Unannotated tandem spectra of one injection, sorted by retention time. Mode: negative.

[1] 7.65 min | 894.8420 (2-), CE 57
248.9611 = 9999 | 180.9728 = 5712 | 316.9476 = 5683 | 520.9120 = 3852 | 588.8974 = 3757 | 656.8857 = 3247 | 724.8718 = 3200 | 384.9351 = 2885 | 452.9229 = 2885 | 792.8596 = 2663 | 860.8424 = 1994 | 218.1034 = 1455 | 928.8304 = 980 | 445.0612 = 828 | 1204.6934 = 800 | 693.0591 = 722 | 144.7483 = 715 | 701.3446 = 702 | 275.0497 = 688 | 154.7041 = 666 | 160.5819 = 661 | 302.5349 = 652 | 162.7845 = 638 | 151.7369 = 615

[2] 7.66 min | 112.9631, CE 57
84.9908 = 9999 | 64.2949 = 3591 | 85.4641 = 3176

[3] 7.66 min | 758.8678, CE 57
112.9856 = 9999 | 248.9603 = 2391 | 316.9474 = 1782 | 180.9733 = 1525 | 384.9352 = 1109 | 452.9250 = 788 | 520.9083 = 781 | 613.4916 = 456 | 154.1662 = 410

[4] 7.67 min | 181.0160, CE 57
112.9856 = 9999 | 112.9634 = 193 | 84.9905 = 149

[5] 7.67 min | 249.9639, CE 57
112.9856 = 9999 | 113.9890 = 9975 | 238.1931 = 467 | 78.0511 = 412 | 91.9547 = 371 | 157.9891 = 354

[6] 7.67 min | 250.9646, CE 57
114.9898 = 9999 | 112.9856 = 9906 | 191.4641 = 1277 | 95.7144 = 1251 | 103.9102 = 1101

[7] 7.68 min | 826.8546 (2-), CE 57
248.9605 = 9999 | 316.9481 = 5966 | 180.9724 = 5795 | 452.9242 = 4296 | 520.9103 = 3696 | 384.9366 = 3569 | 656.8877 = 3379 | 588.8995 = 3352 | 724.8691 = 1362 | 1598.5721 = 1216 | 219.1901 = 1203 | 219.1693 = 1063 | 448.5120 = 893 | 137.1708 = 823

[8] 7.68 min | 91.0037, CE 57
62.0125 = 9999 | 69.9754 = 9501

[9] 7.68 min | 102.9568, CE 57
74.9620 = 9999 | 75.8152 = 7616 | 59.2454 = 6757

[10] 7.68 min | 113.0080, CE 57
84.9908 = 9999 | 51.1111 = 6835 | 79.3311 = 6679 | 51.7334 = 6664 | 87.0765 = 6327 | 56.0462 = 6274

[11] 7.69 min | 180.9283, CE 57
112.9856 = 9999 | 84.9906 = 166 | 113.0114 = 129

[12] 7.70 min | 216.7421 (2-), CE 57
151.8792 = 9999 | 80.8302 = 9862 | 125.3520 = 9647 | 63.3890 = 8466 | 104.6534 = 8276

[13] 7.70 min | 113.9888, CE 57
83.4408 = 9999 | 103.8138 = 9667

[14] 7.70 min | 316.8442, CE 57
112.9856 = 9999 | 180.9731 = 1141 | 113.0082 = 191 | 248.9607 = 177

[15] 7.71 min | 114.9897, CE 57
94.0781 = 9999 | 105.5478 = 9828

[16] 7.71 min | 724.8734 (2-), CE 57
112.9856 = 9999 | 316.9478 = 5927 | 248.9606 = 3720 | 384.9354 = 2800 | 452.9221 = 1284 | 180.9725 = 1227 | 520.9142 = 654 | 588.8991 = 312 | 656.8802 = 188 | 220.3883 = 157 | 112.9639 = 149 | 248.9311 = 140 | 440.3655 = 120 | 432.1201 = 111 | 110.4631 = 110 | 133.9775 = 103

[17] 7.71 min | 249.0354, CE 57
112.9856 = 9999 | 180.9732 = 257 | 113.0105 = 109

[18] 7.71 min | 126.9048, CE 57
126.9050 = 9999 | 92.7566 = 286 | 114.2781 = 280 | 56.2595 = 258 | 53.4369 = 252

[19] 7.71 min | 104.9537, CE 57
98.4759 = 9999 | 57.2838 = 9809

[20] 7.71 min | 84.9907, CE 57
63.0544 = 9999 | 70.0415 = 9364 | 52.9047 = 9110 | 50.0382 = 8944 | 82.9487 = 8896 | 75.9458 = 8686 | 72.9220 = 8573 | 75.1077 = 8432 | 74.9207 = 8168

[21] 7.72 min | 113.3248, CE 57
84.9906 = 9999 | 97.8824 = 8041

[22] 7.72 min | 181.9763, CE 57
113.9890 = 9999 | 112.9857 = 6025 | 130.1244 = 1855 | 86.0893 = 1579

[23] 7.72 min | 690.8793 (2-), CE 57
112.9856 = 9999 | 248.9606 = 3320 | 316.9482 = 2595 | 384.9357 = 2007 | 180.9733 = 1498 | 452.9248 = 1346 | 520.9087 = 1056 | 588.9000 = 671 | 144.3239 = 255 | 129.4944 = 245 | 1268.1143 = 242 | 179.4112 = 240 | 147.8689 = 201

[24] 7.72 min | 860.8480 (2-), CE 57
316.9477 = 9999 | 384.9350 = 7353 | 452.9225 = 6835 | 248.9608 = 6430 | 520.9100 = 4118 | 180.9731 = 3859 | 588.9008 = 1822 | 656.8840 = 1433 | 724.8740 = 1037 | 384.8816 = 584 | 792.8620 = 581 | 860.8444 = 359 | 234.5233 = 332 | 187.8379 = 319 | 369.0417 = 316 | 204.6325 = 298 | 163.5341 = 297 | 209.4112 = 267

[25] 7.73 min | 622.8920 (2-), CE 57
112.9856 = 9999 | 248.9605 = 4519 | 316.9487 = 3628 | 384.9359 = 2495 | 180.9724 = 1822 | 220.4024 = 1805 | 1183.2557 = 1361 | 348.9595 = 1299 | 327.4662 = 1241 | 376.3011 = 1230 | 118.2636 = 1167 | 100.9343 = 1069 | 205.2877 = 1059

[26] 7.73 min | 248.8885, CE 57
112.9856 = 9999 | 180.9729 = 231 | 113.0083 = 172

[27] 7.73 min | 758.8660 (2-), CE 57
112.9855 = 9999 | 248.9608 = 3330 | 316.9478 = 2976 | 384.9359 = 2140 | 520.9116 = 1601 | 180.9728 = 1476 | 452.9227 = 1236 | 588.8978 = 1213 | 656.8890 = 475 | 1418.6681 = 436 | 1410.3673 = 374 | 441.8958 = 365 | 1322.8154 = 351 | 724.8820 = 348 | 148.1685 = 269

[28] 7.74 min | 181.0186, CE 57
112.9856 = 9999 | 71.0139 = 551 | 59.0137 = 478 | 101.0245 = 421 | 89.0243 = 306 | 73.0294 = 196 | 85.0292 = 189 | 112.9608 = 161 | 84.9910 = 151 | 87.9244 = 141 | 71.0712 = 131 | 64.0965 = 116 | 66.8849 = 103

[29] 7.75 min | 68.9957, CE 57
68.9957 = 9999 | 51.9013 = 7538 | 66.5147 = 6567 | 57.2083 = 6396 | 51.2462 = 6352 | 60.2637 = 6327 | 67.1043 = 6284 | 56.1861 = 6269 | 53.9204 = 6240 | 59.4633 = 6171 | 52.9382 = 6074 | 55.6530 = 5878 | 53.8197 = 5805 | 54.8123 = 5742 | 58.4491 = 5737 | 57.7654 = 5629 | 56.3519 = 5610 | 62.0435 = 5258 | 50.9950 = 5092

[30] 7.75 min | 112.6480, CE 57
84.9907 = 9999 | 100.3451 = 7489 | 107.6694 = 7143 | 73.8124 = 6923 | 84.3769 = 6254 | 95.7829 = 5873

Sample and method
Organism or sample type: Homo sapiens
Instrument: Thermo Q Exactive HF hybrid Orbitrap
Run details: treatment: mock infection (DMEM only); strain: A549; material: A549 cells; time: 4 days; genotype: Human
Dataset: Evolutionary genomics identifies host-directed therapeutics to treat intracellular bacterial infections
